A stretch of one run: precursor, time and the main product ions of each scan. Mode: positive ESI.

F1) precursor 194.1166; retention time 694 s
- (135.0464, 11)
- (154.0828, 7)
- (167.1179, 5)
- (194.1186, 100)

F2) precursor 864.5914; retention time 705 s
- (286.0658, 40)
- (292.2986, 77)
- (293.3018, 30)
- (310.3116, 14)
- (313.2768, 13)
- (390.2777, 19)
- (516.3163, 9)
- (534.3175, 84)
- (535.3212, 27)
- (864.5945, 100)

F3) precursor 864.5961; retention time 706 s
- (286.0678, 40)
- (292.3012, 90)
- (293.3015, 23)
- (390.2734, 26)
- (516.3068, 9)
- (534.3165, 98)
- (535.3286, 16)
- (555.2921, 7)
- (846.5887, 9)
- (864.5978, 100)

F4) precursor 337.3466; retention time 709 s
- (81.0682, 21)
- (96.0840, 13)
- (123.1130, 15)
- (170.1622, 22)
- (196.8616, 14)
- (215.9412, 19)
- (263.8867, 17)
- (267.2711, 15)
- (285.0817, 17)
- (337.3499, 100)

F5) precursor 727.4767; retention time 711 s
- (87.0443, 11)
- (175.1323, 4)
- (538.5191, 5)
- (539.5248, 5)
- (724.8236, 5)
- (724.9972, 27)
- (725.1481, 4)
- (725.4939, 35)
- (725.8309, 10)
- (727.4734, 100)

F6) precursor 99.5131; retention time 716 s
- (88.5071, 28)
- (97.0098, 100)
- (99.5109, 92)

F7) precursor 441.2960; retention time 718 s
- (95.0863, 7)
- (119.0840, 7)
- (135.1155, 8)
- (140.9774, 7)
- (184.8799, 8)
- (203.1707, 7)
- (207.1830, 9)
- (303.9821, 8)
- (439.1798, 7)
- (441.2989, 100)

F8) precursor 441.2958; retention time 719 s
- (163.0385, 8)
- (173.0286, 9)
- (178.0218, 7)
- (217.1819, 8)
- (270.2431, 11)
- (315.1599, 15)
- (375.8281, 7)
- (422.3692, 11)
- (439.3371, 11)
- (441.2990, 100)

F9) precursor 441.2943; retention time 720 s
- (121.0995, 91)
- (193.1524, 91)
- (258.2398, 77)
- (268.9042, 86)
- (275.0672, 83)
- (289.2026, 91)
- (302.8242, 100)
- (315.1638, 83)
- (417.8183, 100)
- (439.4093, 89)

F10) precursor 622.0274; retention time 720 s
- (212.0974, 11)
- (413.9894, 19)
- (524.5037, 11)
- (525.4952, 13)
- (539.9993, 15)
- (573.3581, 18)
- (619.3674, 65)
- (619.4227, 27)
- (620.3619, 17)
- (622.0267, 100)

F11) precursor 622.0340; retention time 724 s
- (117.0928, 8)
- (351.9551, 10)
- (395.2795, 11)
- (477.9995, 12)
- (524.5045, 26)
- (540.0009, 12)
- (619.3649, 34)
- (619.4124, 14)
- (620.5062, 9)
- (622.0295, 100)

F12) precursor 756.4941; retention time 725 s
- (87.0452, 13)
- (457.2725, 2)
- (733.4818, 3)
- (733.9937, 6)
- (753.5916, 3)
- (754.0168, 24)
- (754.0769, 2)
- (754.5178, 19)
- (754.9696, 2)
- (756.4940, 100)

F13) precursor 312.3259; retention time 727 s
- (100.0731, 4)
- (149.0603, 5)
- (242.8308, 7)
- (265.2518, 6)
- (270.1992, 5)
- (270.2823, 15)
- (310.1273, 8)
- (312.3257, 100)

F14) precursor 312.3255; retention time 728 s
- (198.9920, 4)
- (200.2027, 8)
- (249.9805, 6)
- (267.1848, 7)
- (270.1471, 9)
- (271.2815, 6)
- (305.8948, 12)
- (312.3285, 100)

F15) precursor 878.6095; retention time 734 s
- (300.0840, 57)
- (301.0922, 9)
- (306.3179, 28)
- (313.2747, 4)
- (724.5493, 5)
- (817.5397, 4)
- (844.5620, 5)
- (874.5864, 7)
- (875.7830, 7)
- (878.6118, 100)

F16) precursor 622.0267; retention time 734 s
- (243.9451, 14)
- (391.8499, 10)
- (524.5043, 35)
- (540.0172, 12)
- (558.0226, 10)
- (619.3654, 58)
- (619.5023, 9)
- (620.3710, 21)
- (620.4356, 16)
- (622.0279, 100)

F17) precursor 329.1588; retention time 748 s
- (204.8881, 11)
- (223.0370, 12)
- (261.0438, 11)
- (266.1329, 15)
- (281.9075, 16)
- (282.2748, 13)
- (282.9136, 13)
- (295.8636, 10)
- (310.3073, 10)
- (329.1581, 100)

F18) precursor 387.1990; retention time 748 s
- (184.8907, 7)
- (253.0701, 10)
- (268.9963, 7)
- (321.8607, 12)
- (339.2880, 13)
- (340.7903, 7)
- (371.1295, 7)
- (385.2502, 22)
- (385.2942, 9)
- (387.1974, 100)

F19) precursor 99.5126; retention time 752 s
- (87.9978, 39)
- (97.0108, 100)
- (97.9985, 34)

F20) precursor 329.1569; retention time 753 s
- (90.9798, 15)
- (144.0969, 15)
- (162.9096, 11)
- (195.8743, 18)
- (212.8824, 16)
- (248.1014, 12)
- (263.8911, 32)
- (267.0844, 12)
- (327.3446, 16)
- (329.1570, 100)

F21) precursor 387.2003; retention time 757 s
- (97.1017, 9)
- (164.0766, 9)
- (188.0240, 17)
- (329.3218, 14)
- (342.7674, 9)
- (348.2154, 10)
- (371.2291, 9)
- (385.1730, 10)
- (385.2579, 29)
- (387.1969, 100)

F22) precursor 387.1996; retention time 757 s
- (99.1189, 11)
- (138.1416, 13)
- (171.0679, 12)
- (212.8878, 12)
- (341.1980, 16)
- (361.8267, 14)
- (363.8202, 16)
- (385.2566, 51)
- (385.2879, 24)
- (387.1990, 100)

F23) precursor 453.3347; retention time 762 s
- (81.0700, 8)
- (83.0893, 9)
- (160.0542, 9)
- (187.0363, 56)
- (188.0283, 8)
- (204.0203, 8)
- (205.0457, 16)
- (285.0475, 8)
- (354.6914, 10)
- (453.3356, 100)

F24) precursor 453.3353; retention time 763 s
- (187.0343, 37)
- (188.0382, 9)
- (194.1130, 8)
- (284.8203, 7)
- (300.8710, 7)
- (303.9014, 7)
- (369.2310, 7)
- (395.3886, 7)
- (419.7606, 6)
- (453.3377, 100)

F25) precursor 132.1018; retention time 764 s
- (86.0968, 69)
- (89.0021, 9)
- (109.0184, 11)
- (124.9616, 9)
- (132.0996, 100)

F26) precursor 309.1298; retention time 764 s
- (161.0981, 7)
- (222.0316, 7)
- (228.0903, 7)
- (249.9261, 10)
- (267.1468, 8)
- (268.3099, 8)
- (291.2535, 10)
- (307.0891, 7)
- (307.1468, 8)
- (309.1316, 100)

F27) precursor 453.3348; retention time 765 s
- (90.9744, 7)
- (111.1194, 6)
- (151.1231, 7)
- (187.0346, 27)
- (187.0876, 7)
- (188.0391, 14)
- (205.0433, 8)
- (320.1327, 8)
- (437.4266, 8)
- (453.3331, 100)

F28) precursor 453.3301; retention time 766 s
- (115.0373, 12)
- (125.0644, 13)
- (170.0443, 11)
- (187.0361, 35)
- (188.0343, 15)
- (218.9222, 10)
- (246.8527, 13)
- (356.7116, 22)
- (438.4166, 11)
- (453.3322, 100)

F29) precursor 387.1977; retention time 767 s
- (219.0473, 13)
- (221.1795, 11)
- (273.7014, 9)
- (341.1970, 43)
- (342.1508, 9)
- (361.8185, 11)
- (366.9899, 10)
- (372.2745, 11)
- (385.2560, 72)
- (387.2016, 100)

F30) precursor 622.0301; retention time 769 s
- (190.9099, 9)
- (413.9703, 11)
- (437.4823, 9)
- (515.3251, 8)
- (607.6230, 9)
- (618.5911, 10)
- (619.3693, 89)
- (619.4893, 15)
- (620.3616, 23)
- (622.0349, 100)

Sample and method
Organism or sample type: Mus musculus
Acquired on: Bruker impact HD (Q-TOF)
Sample: material: cecum; time: embryonic day 17.5
Study: Maternal and fetal metabolites during MIA (mouse) Streptomycin/control E17.5
